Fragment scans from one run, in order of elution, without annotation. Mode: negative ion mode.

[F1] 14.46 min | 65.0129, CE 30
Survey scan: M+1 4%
Product m/z Abundance
65.0129     100
64.0051     2

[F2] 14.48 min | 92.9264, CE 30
Product m/z Abundance
92.9265     100
50.9467     4

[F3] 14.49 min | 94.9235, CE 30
Product m/z Abundance
94.9234     100
76.9684     15

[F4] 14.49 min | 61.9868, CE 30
Product m/z Abundance
61.9868     100

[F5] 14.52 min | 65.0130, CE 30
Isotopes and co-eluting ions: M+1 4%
Product m/z Abundance
65.0129     100
64.0052     2

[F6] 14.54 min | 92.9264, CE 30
Product m/z Abundance
92.9263     100
87.9873     6
71.3051     5
56.1959     5
54.9160     5

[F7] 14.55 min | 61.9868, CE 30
Product m/z Abundance
61.9868     100

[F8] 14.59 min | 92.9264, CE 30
Product m/z Abundance
92.9265     100
65.0128     7
56.0590     5
55.9304     7

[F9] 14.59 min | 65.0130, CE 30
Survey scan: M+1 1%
Product m/z Abundance
65.0129     100
64.0050     4

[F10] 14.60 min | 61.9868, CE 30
Product m/z Abundance
61.9868     100

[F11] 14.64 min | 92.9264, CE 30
Product m/z Abundance
92.9264     100
88.6786     5
55.4595     5
54.4935     6
53.7960     6

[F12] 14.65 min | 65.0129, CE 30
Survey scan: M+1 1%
Product m/z Abundance
65.0129     100
53.6082     1

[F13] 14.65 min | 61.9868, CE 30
Product m/z Abundance
61.9868     100

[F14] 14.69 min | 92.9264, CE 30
Product m/z Abundance
92.9265     100
87.3950     4
85.6656     5
65.0131     5
61.2191     5

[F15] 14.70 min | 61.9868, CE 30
Product m/z Abundance
61.9868     100

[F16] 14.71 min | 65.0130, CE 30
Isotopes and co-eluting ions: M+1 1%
Product m/z Abundance
65.0129     100
64.0051     1

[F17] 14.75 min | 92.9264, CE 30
Product m/z Abundance
92.9265     100
82.5258     5
54.1731     5

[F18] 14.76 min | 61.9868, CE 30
Product m/z Abundance
61.9868     100

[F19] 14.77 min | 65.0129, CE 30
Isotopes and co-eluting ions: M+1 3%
Product m/z Abundance
65.0129     100
58.8952     1

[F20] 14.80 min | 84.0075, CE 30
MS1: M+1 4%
Product m/z Abundance
66.0831     100

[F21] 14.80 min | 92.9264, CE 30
Product m/z Abundance
92.9265     100
53.6674     6

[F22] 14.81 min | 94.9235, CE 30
Product m/z Abundance
94.9233     100
86.0499     8
76.9685     12

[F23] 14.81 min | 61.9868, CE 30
Product m/z Abundance
61.9868     100

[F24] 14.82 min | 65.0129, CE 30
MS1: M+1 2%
Product m/z Abundance
65.0129     100
64.0050     2

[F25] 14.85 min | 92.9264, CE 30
Product m/z Abundance
92.9265     100
75.6981     6
70.9572     7
67.5313     6
65.0130     6
54.1317     6

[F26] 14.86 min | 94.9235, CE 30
Product m/z Abundance
94.9235     100
91.0377     8
76.9685     20

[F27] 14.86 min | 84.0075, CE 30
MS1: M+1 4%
Product m/z Abundance
79.0469     86
58.2670     84
56.4213     81
53.8391     100

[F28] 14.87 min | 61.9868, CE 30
Product m/z Abundance
61.9868     100

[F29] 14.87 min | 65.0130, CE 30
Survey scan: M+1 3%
Product m/z Abundance
65.0129     100
64.0054     3

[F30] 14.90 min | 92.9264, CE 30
Product m/z Abundance
92.9265     100
71.7646     5
70.6753     5
65.0554     5
55.6217     5
50.6582     5

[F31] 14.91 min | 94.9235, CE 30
Product m/z Abundance
94.9235     100
76.9683     17

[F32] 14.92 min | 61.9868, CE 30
Product m/z Abundance
61.9868     100

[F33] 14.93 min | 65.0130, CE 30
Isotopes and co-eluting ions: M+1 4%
Product m/z Abundance
65.0129     100
59.9497     1

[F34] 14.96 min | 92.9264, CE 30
Product m/z Abundance
92.9264     100
64.2979     6

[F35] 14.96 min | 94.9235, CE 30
Product m/z Abundance
94.9235     100
76.9685     32
62.9702     8

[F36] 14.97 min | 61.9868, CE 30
Product m/z Abundance
61.9868     100

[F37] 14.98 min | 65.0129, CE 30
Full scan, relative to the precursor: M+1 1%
Product m/z Abundance
65.0129     100
61.9479     1

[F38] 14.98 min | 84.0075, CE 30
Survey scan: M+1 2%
Product m/z Abundance
78.2709     99
54.6690     100
53.3663     83

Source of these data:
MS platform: Thermo Q Exactive Plus Orbitrap
Run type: pooled QC
Method: HILIC, negative mode
Sample: material: Jejunum
Study: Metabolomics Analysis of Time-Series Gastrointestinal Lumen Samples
